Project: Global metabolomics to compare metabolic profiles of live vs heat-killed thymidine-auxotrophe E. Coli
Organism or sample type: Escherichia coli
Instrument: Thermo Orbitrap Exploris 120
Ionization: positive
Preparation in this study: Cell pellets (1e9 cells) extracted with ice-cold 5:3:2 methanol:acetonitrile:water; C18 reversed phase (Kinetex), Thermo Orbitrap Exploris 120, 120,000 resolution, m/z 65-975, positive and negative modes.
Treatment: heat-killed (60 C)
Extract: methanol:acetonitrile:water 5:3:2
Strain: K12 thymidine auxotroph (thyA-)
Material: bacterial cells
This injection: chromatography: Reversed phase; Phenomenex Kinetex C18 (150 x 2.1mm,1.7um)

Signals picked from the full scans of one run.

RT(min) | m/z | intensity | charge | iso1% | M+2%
3.69 | 379.917 | 5.2e4 | - | - | -
3.69 | 306.819 | 4.9e4 | - | - | -
3.69 | 334.837 | 4.9e4 | - | - | -
3.69 | 524.826 | 4.7e4 | - | - | -
3.69 | 724.773 | 4.7e4 | - | - | -
3.69 | 204.175 | 4.4e4 | - | - | -
3.69 | 437.875 | 4.4e4 | - | - | -
3.69 | 105.954 | 4.3e4 | - | - | -
3.69 | 818.781 | 4.0e4 | - | - | -
3.69 | 442.794 | 4.0e4 | - | - | -
3.69 | 578.769 | 3.9e4 | - | - | -
3.69 | 230.894 | 3.8e4 | - | - | -
3.69 | 145.979 | 3.7e4 | - | - | -
3.69 | 575.126 | 3.4e4 | - | - | -
3.69 | 420.885 | 7.4e5 | 1 | 6 | 32
3.69 | 498.901 | 5.9e5 | 1 | 10 | -
3.69 | 136.112 | 2.6e5 | - | - | -
3.69 | 229.137 | 2.2e5 | - | - | -
3.69 | 624.848 | 2.0e5 | - | - | -
3.69 | 141.102 | 1.6e5 | - | - | -
3.69 | 546.831 | 1.5e5 | - | - | -
3.69 | 316.848 | 1.4e5 | - | - | -
3.69 | 243.942 | 1.4e5 | - | - | -
3.69 | 286.907 | 1.2e5 | - | - | -
3.69 | 452.823 | 1.0e5 | - | - | -
3.69 | 682.806 | 9.8e4 | - | - | -
3.69 | 274.881 | 9.4e4 | - | - | -
3.69 | 383.184 | 9.1e4 | - | - | -
3.69 | 616.816 | 7.7e4 | - | - | -
3.69 | 772.274 | 7.0e4 | 1 | 68 | -
3.69 | 298.882 | 6.9e4 | - | - | -
3.69 | 310.913 | 6.7e4 | - | - | -
3.69 | 214.141 | 6.3e4 | - | - | -
3.69 | 310.835 | 6.2e4 | - | - | -
3.69 | 447.904 | 6.2e4 | - | - | -
3.69 | 740.521 | 6.0e4 | - | - | -
3.69 | 332.840 | 5.9e4 | - | - | -
3.69 | 167.118 | 5.9e4 | - | - | -
3.69 | 446.810 | 5.8e4 | - | - | -
3.69 | 190.159 | 5.7e4 | - | - | -
3.69 | 838.839 | 5.6e4 | - | - | -
3.69 | 752.790 | 5.1e4 | - | - | -
3.69 | 766.536 | 5.0e4 | - | - | -
3.69 | 798.713 | 5.0e4 | - | - | -
3.69 | 192.138 | 4.9e4 | - | - | -
3.69 | 666.814 | 4.7e4 | - | - | -
3.69 | 592.814 | 4.4e4 | - | - | -
3.69 | 582.785 | 3.8e4 | - | - | -
3.69 | 779.652 | 3.3e4 | - | - | -
3.69 | 352.898 | 7.1e5 | - | - | -
3.69 | 176.143 | 5.0e5 | 1 | 14 | -
3.69 | 488.873 | 4.8e5 | 1 | 7 | 36
3.69 | 410.856 | 2.9e5 | - | - | -
3.69 | 478.844 | 2.2e5 | - | - | -
3.69 | 342.869 | 2.2e5 | - | - | -
3.69 | 354.895 | 2.1e5 | - | - | -
3.69 | 80.948 | 2.0e5 | - | - | -
3.69 | 164.143 | 1.9e5 | - | - | -
3.69 | 206.894 | 1.7e5 | - | - | -
3.69 | 692.835 | 1.5e5 | - | - | -
3.69 | 223.180 | 1.4e5 | - | - | -
3.69 | 194.118 | 1.4e5 | - | - | -
3.69 | 344.866 | 1.2e5 | - | - | -
3.69 | 548.828 | 1.1e5 | - | - | -
3.69 | 208.891 | 1.0e5 | - | - | -
3.69 | 400.827 | 1.0e5 | - | - | -
3.69 | 123.964 | 9.8e4 | - | - | -
3.69 | 103.956 | 8.8e4 | - | - | -
3.69 | 402.824 | 8.8e4 | - | - | -
3.69 | 538.800 | 8.6e4 | - | - | -
3.69 | 178.159 | 8.6e4 | - | - | -
3.69 | 817.478 | 8.0e4 | - | - | -
3.69 | 806.446 | 8.0e4 | - | - | -
3.69 | 468.815 | 7.9e4 | - | - | -
3.69 | 684.803 | 7.7e4 | - | - | -
3.69 | 385.178 | 7.4e4 | - | - | -
3.69 | 626.844 | 7.1e4 | - | - | -
3.69 | 606.787 | 7.0e4 | - | - | -
3.69 | 777.645 | 6.5e4 | - | - | -
3.69 | 446.888 | 6.4e4 | - | - | -
3.69 | 82.945 | 6.2e4 | - | - | -
3.69 | 536.802 | 5.9e4 | - | - | -
3.69 | 257.168 | 5.4e4 | - | - | -
3.69 | 436.859 | 5.1e4 | - | - | -
3.69 | 105.043 | 4.9e4 | - | - | -
3.69 | 604.790 | 4.9e4 | - | - | -
3.69 | 694.832 | 4.7e4 | - | - | -
3.69 | 674.774 | 4.4e4 | - | - | -
3.69 | 541.252 | 4.1e4 | - | - | -
3.69 | 646.757 | 4.1e4 | - | - | -
3.69 | 178.123 | 3.5e4 | - | - | -
3.69 | 738.505 | 3.5e4 | - | - | -
3.70 | 748.487 | 6.0e5 | 1 | 38 | 11
3.70 | 242.925 | 2.1e5 | - | - | -
3.70 | 412.853 | 1.7e5 | - | - | -
3.70 | 121.966 | 1.6e5 | - | - | -
3.70 | 614.819 | 1.5e5 | - | - | -
3.70 | 884.462 | 9.4e4 | 1 | 51 | -
3.70 | 148.935 | 8.2e4 | - | - | -
3.70 | 470.812 | 7.3e4 | - | - | -
3.70 | 232.897 | 7.1e4 | - | - | -
3.70 | 378.900 | 6.1e4 | - | - | -
3.70 | 752.520 | 5.7e4 | - | - | -
3.70 | 504.323 | 5.3e4 | - | - | -
3.70 | 672.777 | 5.2e4 | - | - | -
3.70 | 514.797 | 5.0e4 | - | - | -
3.70 | 504.847 | 4.0e4 | - | - | -
3.70 | 792.756 | 3.7e4 | - | - | -
3.70 | 874.433 | 3.6e4 | - | - | -
3.70 | 472.809 | 3.5e4 | - | - | -
3.70 | 118.086 | 5.8e5 | - | - | -
3.70 | 413.266 | 2.2e5 | 1 | 31 | -
3.70 | 755.663 | 1.4e5 | - | - | -
3.70 | 108.081 | 8.2e4 | - | - | -
3.70 | 505.254 | 7.5e4 | - | - | -
3.70 | 519.269 | 7.3e4 | - | - | -
3.70 | 158.096 | 6.7e4 | - | - | -
3.70 | 80.723 | 6.0e4 | - | - | -
3.70 | 734.624 | 6.0e4 | - | - | -
3.70 | 722.615 | 4.8e4 | - | - | -
3.70 | 758.612 | 4.6e4 | - | - | -
3.70 | 749.621 | 4.2e4 | - | - | -
3.70 | 514.875 | 4.0e4 | - | - | -
3.70 | 764.632 | 3.9e4 | - | - | -
3.70 | 368.871 | 3.8e4 | - | - | -
3.70 | 86.097 | 3.6e4 | - | - | -
3.70 | 746.561 | 3.6e4 | - | - | -
3.71 | 140.068 | 3.6e5 | - | - | -
3.71 | 816.475 | 1.7e5 | - | - | -
3.71 | 553.390 | 5.8e4 | - | - | -
3.71 | 732.518 | 5.7e4 | - | - | -
3.71 | 101.071 | 6.3e5 | - | - | -
3.71 | 345.898 | 1.8e5 | - | - | -
3.71 | 413.885 | 1.5e5 | - | - | -
3.71 | 753.656 | 1.3e5 | - | - | -
3.71 | 230.248 | 1.1e5 | - | - | -
3.71 | 425.136 | 1.1e5 | - | - | -
3.71 | 481.872 | 1.1e5 | - | - | -
3.71 | 751.649 | 7.7e4 | - | - | -
3.71 | 741.648 | 7.0e4 | - | - | -
3.71 | 78.392 | 6.8e4 | - | - | -
3.71 | 549.860 | 5.8e4 | - | - | -
3.71 | 648.461 | 4.3e4 | - | - | -
3.71 | 775.638 | 4.2e4 | - | - | -
3.72 | 113.017 | 9.1e5 | - | - | -
3.72 | 100.510 | 8.9e5 | - | - | -
3.72 | 110.020 | 7.9e5 | - | - | -
3.72 | 306.895 | 4.2e5 | - | - | -
3.72 | 397.325 | 2.3e5 | - | - | -
3.72 | 222.954 | 2.2e5 | - | - | -
3.72 | 78.281 | 1.9e5 | - | - | -
3.72 | 277.910 | 1.9e5 | - | - | -
3.72 | 249.915 | 1.8e5 | - | - | -
3.72 | 308.890 | 1.7e5 | - | - | -
3.72 | 730.539 | 1.5e5 | 1 | 57 | -
3.72 | 335.869 | 1.5e5 | - | - | -
3.72 | 317.903 | 1.4e5 | - | - | -
3.72 | 744.555 | 1.2e5 | - | - | -
3.72 | 125.071 | 1.1e5 | - | - | -
3.72 | 304.300 | 8.9e4 | - | - | -
3.72 | 736.630 | 8.7e4 | - | - | -
3.72 | 364.853 | 8.1e4 | - | - | -
3.72 | 432.841 | 7.7e4 | - | - | -
3.72 | 337.866 | 5.0e4 | - | - | -
3.72 | 244.181 | 6.3e5 | - | - | -
3.72 | 216.150 | 4.8e5 | - | - | -
3.72 | 270.196 | 4.5e5 | - | - | -
3.72 | 242.165 | 4.3e5 | - | - | -
3.72 | 221.201 | 3.9e5 | - | - | -
3.72 | 238.907 | 3.5e5 | - | - | -
3.72 | 94.545 | 3.1e5 | - | - | -
3.72 | 296.866 | 1.9e5 | - | - | -
3.72 | 247.217 | 1.7e5 | - | - | -
3.72 | 374.882 | 1.7e5 | - | - | -
3.72 | 240.903 | 1.4e5 | - | - | -
3.72 | 342.890 | 1.3e5 | - | - | -
3.72 | 742.651 | 1.2e5 | - | - | -
3.72 | 442.870 | 1.2e5 | - | - | -
3.72 | 298.862 | 1.2e5 | - | - | -
3.72 | 211.946 | 1.1e5 | - | - | -
3.73 | 354.932 | 6.6e5 | 1 | 19 | -
3.73 | 113.518 | 3.5e5 | - | - | -
3.73 | 763.606 | 3.4e5 | 1 | 45 | -
3.73 | 187.981 | 2.7e5 | - | - | -
3.73 | 145.170 | 2.6e5 | - | - | -
3.73 | 381.330 | 2.2e5 | - | - | -
3.73 | 99.092 | 1.4e5 | - | - | -
3.73 | 690.507 | 1.4e5 | - | - | -
3.73 | 158.986 | 7.8e5 | - | - | -
3.73 | 133.033 | 7.0e5 | - | - | -
3.73 | 224.989 | 5.5e5 | - | - | -
3.73 | 169.046 | 4.7e5 | - | - | -
3.73 | 83.037 | 3.8e5 | - | - | -
3.73 | 315.929 | 3.7e5 | - | - | -
3.73 | 221.994 | 3.4e5 | - | - | -
3.73 | 298.966 | 2.4e5 | - | - | -
3.73 | 343.924 | 2.3e5 | - | - | -
3.73 | 178.949 | 2.1e5 | - | - | -
3.73 | 317.925 | 1.8e5 | - | - | -
3.73 | 359.877 | 1.8e5 | - | - | -
